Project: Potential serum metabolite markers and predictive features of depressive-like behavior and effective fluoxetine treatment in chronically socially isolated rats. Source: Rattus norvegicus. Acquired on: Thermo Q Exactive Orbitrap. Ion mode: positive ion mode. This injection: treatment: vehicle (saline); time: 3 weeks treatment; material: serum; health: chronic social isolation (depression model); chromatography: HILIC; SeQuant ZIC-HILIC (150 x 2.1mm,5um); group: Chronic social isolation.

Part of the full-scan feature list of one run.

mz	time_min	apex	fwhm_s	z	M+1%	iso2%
131.162	10.51	4.8e4	13	-	-	-
212.149	10.51	4.7e4	13	-	-	-
111.092	10.51	4.5e4	20	-	-	-
124.076	10.51	4.0e4	13	-	-	-
218.138	10.51	3.9e4	13	-	-	-
85.084	10.51	3.7e4	17	-	-	-
222.067	10.51	3.3e4	13	-	-	-
787.600	10.51	2.9e4	13	-	-	-
74.096	10.57	1.7e6	20	1	5	-
259.092	10.57	4.0e5	13	-	-	-
262.128	10.57	2.6e5	17	1	12	-
146.165	10.57	1.3e5	23	-	-	-
180.021	10.57	1.2e5	13	-	-	-
196.016	10.57	7.5e4	20	-	-	-
181.014	10.57	7.4e4	17	-	-	-
141.983	10.57	5.6e4	17	-	-	-
180.989	10.57	5.2e4	17	-	-	-
251.185	10.57	3.2e4	13	-	-	-
143.081	10.62	8.0e5	10	-	-	-
122.071	10.62	6.3e5	10	-	-	-
227.138	10.62	1.4e5	10	-	-	-
156.042	10.68	9.5e5	20	-	-	-
146.081	10.68	4.6e5	42	-	-	-
166.086	10.68	4.6e5	13	-	-	-
247.128	10.68	3.3e5	10	-	-	-
103.039	10.73	1.2e6	17	-	-	-
162.123	10.73	1.0e6	17	-	-	-
162.125	10.73	7.3e5	16	-	-	-
144.065	10.73	2.8e5	23	-	-	-
60.081	10.73	2.7e5	13	-	-	-
85.028	10.73	2.6e5	10	-	-	-
100.112	10.73	1.2e5	26	-	-	-
106.052	10.73	8.5e4	56	-	-	-
712.650	10.79	1.5e6	10	-	-	-
162.101	10.79	1.2e6	13	-	-	-
102.091	10.79	9.5e5	17	-	-	-
284.029	10.79	9.0e5	13	-	-	-
166.950	10.79	7.1e5	16	-	-	-
140.995	10.79	6.5e5	13	-	-	-
880.573	10.79	4.5e5	10	-	-	-
212.956	10.79	2.8e5	23	-	-	-
79.987	10.79	2.8e5	13	-	-	-
80.987	10.79	2.3e5	16	-	-	-
286.027	10.79	1.8e5	13	-	-	-
60.080	10.79	1.1e5	16	-	-	-
85.067	10.79	9.7e4	46	-	-	-
73.088	10.79	6.9e4	13	-	-	-
794.613	10.84	1.3e6	10	-	-	-
274.873	10.84	3.9e5	16	-	-	-
112.896	10.84	2.2e5	16	-	-	-
526.756	10.84	1.9e5	16	-	-	-
190.912	10.84	1.8e5	20	-	-	-
162.092	10.84	1.8e5	23	-	-	-
276.871	10.84	1.1e5	16	-	-	-
103.086	10.90	1.6e5	10	-	-	-
233.078	10.90	1.4e5	26	-	-	-
106.950	10.90	1.3e5	23	-	-	-
534.295	10.90	1.2e5	33	-	-	-
247.139	10.95	1.5e6	10	-	-	-
141.113	10.95	5.7e5	13	-	-	-
83.057	10.95	5.5e5	16	-	-	-
152.070	10.95	6.0e4	23	-	-	-
158.094	11.01	1.7e5	10	-	-	-
155.118	11.01	7.0e4	23	-	-	-
123.085	11.06	1.0e6	26	1	13	-
182.985	11.06	7.2e5	29	-	-	-
62.060	11.06	2.2e5	26	-	-	-
197.000	11.06	1.8e5	26	-	-	-
266.108	11.06	1.4e5	13	-	-	-
224.011	11.06	1.3e5	29	-	-	-
230.151	11.06	1.1e5	13	-	-	-
180.021	11.06	8.8e4	23	-	-	-
222.086	11.06	4.1e4	19	-	-	-
107.060	11.06	4.0e4	16	-	-	-
144.982	11.12	1.1e6	26	-	-	-
198.087	11.12	5.4e5	10	-	-	-
146.980	11.12	5.0e5	26	-	-	-
442.169	11.12	4.7e5	13	1	22	-
130.159	11.12	4.6e5	36	1	12	-
60.056	11.12	4.4e5	19	-	-	-
89.071	11.12	2.6e5	10	-	-	-
129.066	11.12	2.5e5	13	-	-	-
138.055	11.12	2.3e5	26	-	-	-
102.128	11.12	1.7e5	45	-	-	-
195.122	11.12	1.4e5	23	-	-	-
127.012	11.12	1.4e5	29	-	-	-
215.139	11.12	9.5e4	19	-	-	-
204.123	11.12	9.3e4	23	-	-	-
278.123	11.12	7.4e4	16	-	-	-
163.098	11.12	7.0e4	13	-	-	-
139.987	11.12	6.9e4	19	-	-	-
96.044	11.12	6.9e4	26	-	-	-
142.122	11.12	4.3e4	19	-	-	-
64.016	11.17	1.3e6	19	-	-	-
163.977	11.17	1.0e6	13	-	-	-
147.022	11.17	1.0e6	13	-	-	-
148.096	11.17	8.7e5	13	-	-	-
127.019	11.17	8.1e5	13	-	-	-
171.076	11.17	7.4e5	13	-	-	-
125.015	11.17	4.7e5	39	-	-	-
161.092	11.17	3.8e5	13	-	-	-
130.049	11.17	3.2e5	13	-	-	-
173.092	11.17	2.7e5	13	-	-	-
88.039	11.17	2.7e5	36	-	-	-
142.086	11.17	1.2e5	26	-	-	-
69.045	11.17	1.0e5	29	-	-	-
79.042	11.17	7.2e4	29	-	-	-
146.117	11.17	6.9e4	19	-	-	-
153.065	11.17	5.6e4	13	-	-	-
76.076	11.17	5.6e4	23	-	-	-
216.123	11.17	4.4e4	16	-	-	-
67.029	11.17	3.8e4	16	-	-	-
100.039	11.17	3.4e4	19	-	-	-
212.102	11.23	1.4e6	13	-	-	-
245.079	11.23	1.2e6	10	-	-	-
86.060	11.23	1.1e6	13	-	-	-
114.066	11.23	8.7e5	19	-	-	-
207.057	11.23	6.2e5	940	-	-	-
226.080	11.23	5.3e5	39	1	12	-
809.953	11.23	5.0e5	13	-	-	-
166.041	11.23	4.7e5	45	-	-	-
114.055	11.23	4.6e5	13	-	-	-
201.123	11.23	2.8e5	10	-	-	-
179.062	11.23	2.7e5	62	-	-	-
68.049	11.23	2.6e5	10	-	-	-
129.102	11.23	2.6e5	13	-	-	-
174.087	11.23	1.5e5	13	-	-	-
82.042	11.23	8.3e4	29	-	-	-
111.091	11.23	5.0e4	26	-	-	-
141.102	11.23	4.4e4	16	-	-	-
496.338	11.28	1.7e6	13	1	22	-
90.057	11.28	1.5e6	10	-	-	-
131.081	11.28	1.3e6	16	-	-	-
213.123	11.28	1.2e6	16	1	10	-
91.052	11.28	1.1e6	10	-	-	-
217.118	11.28	1.1e6	10	-	-	-
162.076	11.28	9.0e5	19	-	-	-
146.081	11.28	6.1e5	19	-	-	-
520.338	11.28	5.8e5	13	-	-	-
524.370	11.28	5.7e5	16	1	26	-
112.075	11.28	4.4e5	13	-	-	-
544.338	11.28	3.8e5	13	1	22	-
758.567	11.28	3.4e5	13	-	-	-
144.065	11.28	3.4e5	13	-	-	-
84.044	11.28	3.4e5	16	-	-	-
522.353	11.28	2.7e5	10	-	-	-
98.060	11.28	2.2e5	13	-	-	-
154.990	11.28	2.2e5	26	-	-	-
168.038	11.28	1.6e5	72	-	-	-
212.095	11.28	1.5e5	10	-	-	-
782.567	11.28	1.4e5	10	-	-	-
703.571	11.28	1.1e5	13	-	-	-
227.138	11.28	1.0e5	13	-	-	-
815.694	11.28	1.0e5	10	-	-	-
786.596	11.28	1.0e5	10	-	-	-
342.335	11.28	7.9e4	16	-	-	-
380.255	11.28	7.4e4	26	-	-	-
64.016	11.33	1.7e6	10	-	-	-
83.058	11.33	6.2e5	45	-	-	-
70.065	11.33	5.4e5	35	-	-	-
97.076	11.33	1.1e5	13	-	-	-
67.042	11.39	3.2e5	154	-	-	-
169.985	11.39	2.8e5	23	-	-	-
83.080	11.39	9.2e4	68	-	-	-
269.993	11.44	6.2e5	10	-	-	-
405.967	11.44	3.6e5	10	-	-	-
105.036	11.44	2.2e5	16	-	-	-
80.948	11.44	9.0e4	45	-	-	-
270.977	11.49	1.6e6	36	1	8	-
716.878	11.49	1.3e6	23	1	14	-
144.102	11.49	1.2e6	13	-	-	-
65.013	11.49	1.1e6	26	-	-	-
104.992	11.49	1.1e6	16	-	-	-
805.345	11.49	1.1e6	16	2	50	-
784.865	11.49	9.8e5	23	1	17	-
811.851	11.49	7.6e5	23	1	15	-
669.370	11.49	7.1e5	13	-	-	-
709.870	11.49	6.5e5	16	1	16	-
845.844	11.49	5.9e5	16	-	-	-
158.957	11.49	5.3e5	23	-	-	-
879.838	11.49	4.7e5	20	-	-	-
82.026	11.49	3.9e5	29	-	-	-
601.384	11.49	2.8e5	26	2	53	-
573.896	11.49	2.5e5	16	-	-	-
812.352	11.49	2.5e5	20	-	-	-
744.366	11.49	2.2e5	13	-	-	-
567.390	11.49	2.1e5	23	-	-	-
746.888	11.49	2.0e5	29	-	-	-
107.727	11.49	1.8e5	23	-	-	-
90.730	11.49	1.7e5	26	-	-	-
93.202	11.49	1.7e5	13	-	-	-
105.030	11.49	1.5e5	20	-	-	-
149.018	11.49	1.1e5	29	-	-	-
90.987	11.49	1.1e5	23	-	-	-
90.969	11.49	9.3e4	26	-	-	-
291.166	11.49	7.5e4	20	-	-	-
600.882	11.55	1.6e6	20	1	9	-
64.018	11.55	1.6e6	29	-	-	-
199.990	11.55	1.4e6	29	-	-	-
106.039	11.55	1.2e6	29	-	-	-
737.357	11.55	9.1e5	16	-	-	-
771.351	11.55	8.0e5	20	-	-	-
852.852	11.55	7.4e5	23	1	19	-
777.857	11.55	7.2e5	20	-	-	-
70.540	11.55	7.2e5	13	-	-	-
743.864	11.55	6.7e5	16	-	-	-
839.338	11.55	6.2e5	16	2	149	-
675.876	11.55	5.9e5	16	-	-	-
641.883	11.55	5.6e5	23	-	-	-
635.377	11.55	5.5e5	16	-	-	-
406.952	11.55	4.7e5	29	-	-	-
294.932	11.55	4.6e5	26	-	-	-
64.021	11.55	3.8e5	23	-	-	-
532.894	11.55	3.6e5	26	-	-	-
64.010	11.55	3.0e5	13	-	-	-
294.921	11.55	2.8e5	26	-	-	-
85.649	11.55	2.8e5	23	-	-	-
430.938	11.55	2.4e5	13	-	-	-
91.950	11.55	2.1e5	23	-	-	-
814.875	11.55	2.1e5	26	-	-	-
184.094	11.55	1.9e5	26	-	-	-
105.054	11.55	1.9e5	26	-	-	-
642.384	11.55	1.5e5	20	-	-	-
690.883	11.55	1.5e5	20	-	-	-
105.049	11.55	1.4e5	23	-	-	-
826.856	11.55	1.4e5	20	-	-	-
226.987	11.55	1.3e5	23	-	-	-
594.918	11.55	1.2e5	20	-	-	-
105.013	11.55	1.1e5	26	-	-	-
124.724	11.55	1.1e5	23	-	-	-
676.378	11.55	1.1e5	20	-	-	-
122.057	11.55	1.1e5	20	-	-	-
73.733	11.55	9.7e4	26	-	-	-
64.018	11.60	1.4e6	20	-	-	-
289.965	11.60	6.5e5	10	-	-	-
873.331	11.60	4.3e5	20	2	59	-
217.104	11.60	3.6e5	42	-	-	-
90.973	11.60	2.9e5	26	-	-	-
64.019	11.60	2.7e5	23	-	-	-
710.371	11.60	1.5e5	26	2	73	-
778.358	11.60	1.4e5	23	-	-	-
390.956	11.60	8.9e4	23	-	-	-
140.068	11.66	7.4e5	26	-	-	-
129.065	11.66	5.1e5	23	-	-	-
518.321	11.66	2.6e5	26	-	-	-
160.076	11.66	1.5e5	19	-	-	-
105.052	11.66	1.2e5	23	-	-	-
882.862	11.66	1.0e5	26	-	-	-
689.917	11.71	1.8e6	10	-	-	-
162.025	11.71	1.7e6	13	-	-	-
825.892	11.71	1.4e6	10	-	-	-
260.011	11.71	8.8e5	10	-	-	-
105.046	11.71	8.2e5	29	-	-	-
220.020	11.71	5.3e5	10	-	-	-
84.044	11.71	4.8e5	13	-	-	-
90.980	11.71	4.6e5	26	-	-	-
64.011	11.71	2.2e5	29	-	-	-
105.048	11.71	2.1e5	19	-	-	-
662.904	11.71	1.4e5	26	-	-	-
546.352	11.71	1.4e5	52	-	-	-
64.029	11.71	1.3e5	23	-	-	-
338.964	11.77	3.4e5	29	-	-	-
365.105	11.77	2.0e5	26	-	-	-
433.092	11.77	1.3e5	10	-	-	-
299.182	11.77	1.0e5	13	-	-	-
62.982	11.77	7.6e4	16	-	-	-
160.035	11.77	4.9e4	23	-	-	-
83.040	11.77	4.6e4	32	-	-	-
304.894	11.82	1.1e5	23	-	-	-
181.008	11.82	9.6e4	42	-	-	-
420.884	11.82	9.0e4	13	-	-	-
124.039	11.82	7.7e4	23	-	-	-
874.950	11.87	8.0e5	13	2	91	-
885.941	11.87	7.2e5	13	2	92	-
863.959	11.87	5.8e5	16	2	113	-
852.968	11.87	5.1e5	13	2	92	-
896.932	11.87	3.6e5	13	-	-	-
242.075	11.87	1.9e5	162	-	-	-
242.925	11.87	1.4e5	32	-	-	-
440.869	11.87	9.7e4	19	-	-	-
274.059	11.93	8.6e5	13	-	-	-
186.106	11.93	6.9e5	10	-	-	-
240.078	11.93	6.1e5	195	-	-	-
191.102	11.93	4.8e5	19	-	-	-
235.066	11.93	4.7e5	13	-	-	-
213.084	11.93	3.2e5	19	-	-	-
209.054	11.93	2.2e5	891	-	-	-
220.088	11.93	1.4e5	627	-	-	-
239.013	11.93	1.3e5	29	-	-	-
130.061	11.93	9.3e4	19	-	-	-
241.029	11.93	9.0e4	16	-	-	-
176.066	11.93	7.4e4	26	-	-	-
170.061	11.98	1.2e6	10	-	-	-
255.977	11.98	8.8e5	13	-	-	-
147.081	11.98	6.2e5	10	-	-	-
80.049	11.98	1.4e5	20	-	-	-
144.081	11.98	8.2e4	43	-	-	-
107.060	11.98	7.8e4	20	-	-	-
82.042	11.98	7.8e4	116	-	-	-
94.062	11.98	6.5e4	102	-	-	-
92.110	11.98	4.4e4	122	-	-	-
101.071	12.03	1.7e6	10	-	-	-
117.066	12.03	1.1e6	10	-	-	-
148.073	12.03	1.1e6	10	-	-	-
79.043	12.03	8.4e5	10	-	-	-
61.040	12.03	8.2e5	39	-	-	-
152.032	12.03	7.6e5	10	-	-	-
102.055	12.03	7.1e5	16	-	-	-
130.054	12.03	4.9e5	19	-	-	-
131.047	12.03	4.4e5	13	-	-	-
518.321	12.03	2.1e5	23	1	36	-
242.022	12.03	2.0e5	10	-	-	-
125.071	12.03	1.7e5	13	-	-	-
268.982	12.03	1.5e5	13	-	-	-
138.055	12.03	1.4e5	23	-	-	-
542.321	12.03	1.2e5	55	-	-	-
82.065	12.03	1.2e5	13	-	-	-
175.107	12.03	1.1e5	23	-	-	-
60.081	12.03	6.9e4	132	-	-	-
82.053	12.03	6.3e4	46	-	-	-
74.060	12.09	6.5e5	23	-	-	-
72.081	12.09	6.1e5	135	1	6	-
146.081	12.09	4.9e5	23	-	-	-
139.119	12.09	2.3e5	188	-	-	-
122.084	12.09	1.3e5	175	-	-	-
190.031	12.09	1.3e5	10	-	-	-
127.123	12.09	1.1e5	16	-	-	-
144.065	12.09	9.9e4	257	-	-	-
780.548	12.09	5.8e4	23	-	-	-
122.071	12.09	5.7e4	59	-	-	-
215.125	12.09	4.3e4	89	-	-	-
141.113	12.14	4.7e5	39	-	-	-
83.058	12.14	4.0e5	33	-	-	-
218.001	12.14	1.5e5	10	-	-	-
285.988	12.14	1.2e5	20	-	-	-
124.100	12.14	1.2e5	185	-	-	-
124.089	12.14	1.0e5	46	-	-	-
129.104	12.14	5.4e4	39	-	-	-
132.077	12.20	1.7e6	13	1	4	3
87.055	12.20	1.3e6	13	-	-	-
173.092	12.20	1.2e6	10	-	-	-
116.034	12.20	8.3e5	13	-	-	-
127.086	12.20	4.8e5	10	-	-	-
496.339	12.20	4.8e5	152	1	22	-
203.102	12.20	3.7e5	13	-	-	-
74.024	12.20	3.6e5	20	-	-	-
165.088	12.20	3.4e5	10	-	-	-
277.038	12.20	3.1e5	13	-	-	-
234.082	12.20	2.2e5	10	-	-	-
189.087	12.20	2.0e5	10	-	-	-
134.058	12.20	1.8e5	10	-	-	-
70.029	12.20	1.8e5	10	-	-	-
520.339	12.20	1.6e5	159	-	-	-
544.339	12.20	1.6e5	92	1	31	-
176.103	12.20	1.2e5	13	-	-	-
118.079	12.20	1.2e5	10	-	-	-
157.060	12.20	1.1e5	10	-	-	-
228.006	12.20	1.0e5	10	-	-	-
522.355	12.20	9.3e4	76	-	-	-
160.097	12.20	6.1e4	20	-	-	-
156.077	12.20	5.5e4	20	-	-	-
251.100	12.20	4.6e4	33	-	-	-
92.059	12.20	2.3e4	30	-	-	-
150.076	12.25	5.5e5	13	-	-	-
138.995	12.25	3.3e5	86	-	-	-
110.020	12.25	1.5e5	26	-	-	-
141.958	12.25	7.3e4	113	-	-	-
183.989	12.25	6.6e4	133	-	-	-
336.191	12.25	5.2e4	13	-	-	-
75.056	12.25	2.9e4	53	-	-	-
243.079	12.25	2.6e4	99	-	-	-
120.065	12.31	8.3e5	36	-	-	-
249.107	12.31	3.3e5	20	-	-	-
896.484	12.31	3.2e5	13	2	103	-
244.129	12.31	1.6e5	13	-	-	-
252.107	12.31	8.3e4	26	-	-	-
142.117	12.31	3.8e4	106	-	-	-
139.055	12.36	6.1e5	13	-	-	-
178.008	12.36	3.9e5	13	-	-	-
199.990	12.36	1.8e5	13	-	-	-
234.097	12.36	1.0e5	26	-	-	-
132.107	12.36	2.2e4	30	-	-	-
331.110	12.42	3.5e4	30	-	-	-
113.107	12.47	9.8e4	20	-	-	-
235.144	12.47	2.2e4	13	-	-	-
146.081	12.53	5.2e5	129	-	-	-
164.092	12.53	4.3e5	13	-	-	-
309.128	12.53	2.0e5	30	1	15	-
157.097	12.53	7.7e4	116	-	-	-
270.977	12.53	6.2e4	17	-	-	-
759.571	12.53	6.0e4	169	-	-	-
310.112	12.53	5.7e4	40	-	-	-
145.097	12.53	3.8e4	26	-	-	-
242.102	12.53	3.3e4	66	-	-	-
156.138	12.53	3.1e4	103	-	-	-
154.050	12.53	2.9e4	93	-	-	-
85.040	12.53	2.8e4	93	-	-	-
181.008	12.53	2.6e4	17	-	-	-
368.424	12.53	2.6e4	96	-	-	-
224.065	12.53	1.9e4	17	-	-	-
